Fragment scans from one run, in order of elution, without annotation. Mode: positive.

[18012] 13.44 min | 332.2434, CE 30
148.423 (100), 54.169 (76), 74.813 (74), 64.796 (74), 75.768 (74), 217.597 (72), 166.217 (70), 97.889 (68), 272.189 (68)

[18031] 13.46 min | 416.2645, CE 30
88.112 (100), 369.774 (30), 154.990 (28), 283.006 (25)

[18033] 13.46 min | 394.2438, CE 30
195.123 (100), 267.990 (89), 58.817 (86), 360.277 (85), 51.739 (85), 94.402 (85), 63.421 (80), 67.110 (79)

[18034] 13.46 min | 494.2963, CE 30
88.112 (100), 59.060 (78), 237.229 (71), 164.126 (69), 123.080 (60)

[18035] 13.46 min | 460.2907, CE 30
159.066 (100), 383.313 (95), 88.112 (84), 102.127 (79), 59.060 (76), 119.085 (75), 384.364 (69), 263.014 (67), 62.898 (62)

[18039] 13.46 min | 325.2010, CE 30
288.733 (100), 143.922 (93), 78.965 (92)

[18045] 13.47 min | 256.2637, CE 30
256.263 (100), 111.044 (24), 203.036 (21), 91.927 (19), 193.127 (17)

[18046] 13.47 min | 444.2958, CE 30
88.112 (100), 59.060 (76), 406.207 (54), 121.962 (47)

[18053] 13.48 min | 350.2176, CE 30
101.999 (100), 67.047 (97), 99.948 (94), 335.304 (91)

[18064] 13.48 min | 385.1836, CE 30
97.065 (100), 88.112 (90), 123.042 (59), 109.064 (52), 123.117 (46), 97.057 (39), 181.100 (38), 199.213 (38)

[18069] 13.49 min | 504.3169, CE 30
88.112 (100), 59.060 (50), 284.715 (48), 136.954 (44), 355.902 (42)

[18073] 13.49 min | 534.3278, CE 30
59.060 (100), 88.112 (82), 492.900 (75), 468.075 (65), 343.005 (60)

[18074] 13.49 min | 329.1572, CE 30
214.234 (100), 148.954 (97), 83.955 (95), 93.025 (92), 79.058 (87)

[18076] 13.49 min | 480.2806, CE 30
339.291 (100), 88.112 (93), 59.060 (56), 99.044 (55), 400.730 (48), 188.190 (45), 268.143 (44), 362.763 (43)

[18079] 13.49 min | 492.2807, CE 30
102.128 (100), 88.112 (42), 59.061 (36), 53.933 (34)

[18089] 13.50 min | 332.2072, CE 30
88.112 (100), 123.081 (66), 139.053 (57), 237.603 (55), 68.570 (54)

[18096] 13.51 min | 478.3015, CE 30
88.112 (100), 59.060 (15), 65.266 (11), 186.500 (11), 374.513 (10), 79.237 (10), 121.433 (9), 83.803 (9)

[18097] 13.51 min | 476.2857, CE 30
88.112 (100), 59.060 (83), 174.187 (60), 57.637 (60), 98.321 (59), 76.623 (48)

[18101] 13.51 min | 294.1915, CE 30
221.118 (100), 271.252 (96), 187.884 (90), 221.928 (87), 115.133 (86), 238.146 (84), 158.802 (83)

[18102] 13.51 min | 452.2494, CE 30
133.086 (100), 89.059 (99), 76.227 (87)

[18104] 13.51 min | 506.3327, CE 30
88.112 (100), 59.060 (52), 483.881 (40), 355.074 (36), 74.096 (31)

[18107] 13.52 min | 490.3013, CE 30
88.112 (100), 59.060 (42), 97.998 (31), 395.154 (31), 348.033 (29), 340.119 (28)

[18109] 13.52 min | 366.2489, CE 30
189.870 (100), 318.943 (98), 54.005 (95), 171.983 (85), 84.075 (84)

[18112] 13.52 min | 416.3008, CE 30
88.112 (100), 318.133 (33), 103.124 (32), 52.930 (29), 311.775 (27), 211.901 (27), 283.892 (26), 175.967 (25), 58.913 (25), 319.985 (25), 123.117 (25), 374.145 (24), 70.913 (24), 252.946 (24), 113.117 (24), 259.959 (24), 71.945 (23), 246.304 (23)

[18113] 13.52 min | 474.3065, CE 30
88.112 (100), 59.060 (50), 122.162 (32), 74.097 (32), 175.927 (29)

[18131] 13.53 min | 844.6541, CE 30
184.073 (100), 786.599 (8), 423.345 (5), 149.053 (5), 298.745 (5), 250.767 (5), 145.019 (5)

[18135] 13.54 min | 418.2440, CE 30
88.112 (100), 74.097 (54), 97.065 (52), 102.127 (52), 104.032 (40)

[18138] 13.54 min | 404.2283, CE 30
88.112 (100), 59.061 (32), 401.981 (32), 102.128 (31), 321.869 (30), 137.879 (30), 316.887 (27), 366.153 (26), 145.873 (26)

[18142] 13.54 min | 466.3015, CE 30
88.646 (100), 224.876 (89), 101.696 (89)

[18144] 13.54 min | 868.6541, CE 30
184.073 (100), 249.259 (7)

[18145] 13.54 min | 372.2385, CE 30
88.112 (100), 59.060 (46), 241.124 (33), 74.042 (33), 317.348 (32), 131.081 (31)

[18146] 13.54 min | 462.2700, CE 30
88.112 (100), 59.060 (70), 102.127 (53), 111.082 (45), 99.044 (44), 442.872 (43)

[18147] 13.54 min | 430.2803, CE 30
88.112 (100), 107.243 (22), 296.543 (22), 228.335 (22), 85.495 (20)

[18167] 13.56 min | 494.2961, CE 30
88.112 (100), 208.118 (94), 168.756 (92), 199.501 (88), 77.654 (85), 70.387 (82), 63.262 (82), 78.129 (77), 334.483 (73), 60.208 (72), 113.263 (71), 329.631 (69)

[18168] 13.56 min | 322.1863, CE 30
102.861 (100), 74.796 (93), 207.365 (92), 284.198 (92), 297.972 (88)

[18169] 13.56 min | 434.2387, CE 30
88.112 (100), 80.441 (25), 67.858 (25)

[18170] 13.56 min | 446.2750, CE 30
88.112 (100), 102.128 (51), 216.024 (42), 120.090 (39), 170.819 (37)

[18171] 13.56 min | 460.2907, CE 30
159.066 (100), 119.085 (69), 383.318 (45), 88.112 (40), 102.127 (36), 83.086 (32), 141.830 (30), 417.431 (29), 457.513 (29), 225.833 (28)

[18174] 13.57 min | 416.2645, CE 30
88.112 (100), 84.951 (39), 269.302 (38), 59.061 (37), 66.056 (35)

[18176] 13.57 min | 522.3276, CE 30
88.112 (100), 282.673 (81), 286.128 (79), 108.578 (72), 169.664 (71), 68.186 (70), 73.389 (69), 115.552 (67), 135.245 (66)

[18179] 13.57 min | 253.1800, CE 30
53.182 (100)

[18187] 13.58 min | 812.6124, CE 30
184.073 (100), 185.077 (11), 86.096 (3)

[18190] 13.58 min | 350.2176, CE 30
52.259 (100), 146.646 (80)

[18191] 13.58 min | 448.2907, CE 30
88.112 (100), 59.060 (28), 60.015 (19), 224.342 (16), 56.225 (14)

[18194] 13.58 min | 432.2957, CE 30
88.112 (100), 59.061 (29), 119.086 (27)

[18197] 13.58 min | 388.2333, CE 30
88.112 (100), 270.179 (18), 67.043 (17), 89.073 (17), 208.943 (16)

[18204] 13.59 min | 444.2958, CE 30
88.112 (100), 85.934 (54), 205.732 (50)

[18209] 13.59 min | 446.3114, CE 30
88.112 (100), 102.128 (52), 89.115 (47), 377.854 (40), 74.096 (39), 62.988 (38)

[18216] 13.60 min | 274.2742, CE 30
274.274 (100), 113.060 (45), 50.538 (22), 193.123 (20)

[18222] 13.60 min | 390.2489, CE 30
149.023 (100), 88.112 (24), 167.034 (19), 71.086 (13), 74.096 (10), 68.020 (9), 122.859 (9), 173.066 (8)

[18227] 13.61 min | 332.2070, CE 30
169.087 (100), 204.780 (89), 101.060 (84), 182.997 (73), 311.097 (66), 57.977 (64)

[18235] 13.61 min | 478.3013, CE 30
88.112 (100), 189.931 (15), 207.260 (14), 88.039 (13)

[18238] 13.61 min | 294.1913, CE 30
92.491 (100), 241.006 (94), 110.120 (89), 129.858 (85), 109.531 (82)

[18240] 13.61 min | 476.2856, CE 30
88.112 (100), 102.128 (63), 114.173 (61)

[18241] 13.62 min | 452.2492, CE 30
133.086 (100), 286.715 (89), 319.247 (80), 437.300 (70), 131.055 (66), 282.187 (64), 311.175 (63), 105.128 (62)

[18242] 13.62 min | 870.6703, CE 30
184.073 (100), 687.531 (25), 146.981 (14), 812.618 (7), 811.528 (6), 688.542 (4), 665.562 (3), 615.536 (3), 612.558 (3), 226.059 (3), 363.210 (2), 247.183 (2), 643.715 (2), 114.967 (2)

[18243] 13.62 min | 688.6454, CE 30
470.036 (100), 89.059 (96), 133.086 (94), 93.057 (94), 555.566 (92)

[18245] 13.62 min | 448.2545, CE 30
88.112 (100), 147.894 (33), 126.887 (32), 70.923 (32)

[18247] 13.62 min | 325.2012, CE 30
123.080 (100), 207.224 (88), 169.085 (85), 146.079 (73), 293.848 (71)

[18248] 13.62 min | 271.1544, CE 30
229.613 (100), 75.729 (99), 86.555 (83), 131.596 (82), 165.895 (77), 52.108 (77), 70.018 (75)

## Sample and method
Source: Caenorhabditis elegans
Acquired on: Thermo Orbitrap ID-X Tribrid
Genotype: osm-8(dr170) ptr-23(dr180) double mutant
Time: day 1 adult
Medium: NGM plates with OP50, 51 mM NaCl
Material: whole worms (day 1 adults)
Method: positive mode lipidomics, C18
Sample: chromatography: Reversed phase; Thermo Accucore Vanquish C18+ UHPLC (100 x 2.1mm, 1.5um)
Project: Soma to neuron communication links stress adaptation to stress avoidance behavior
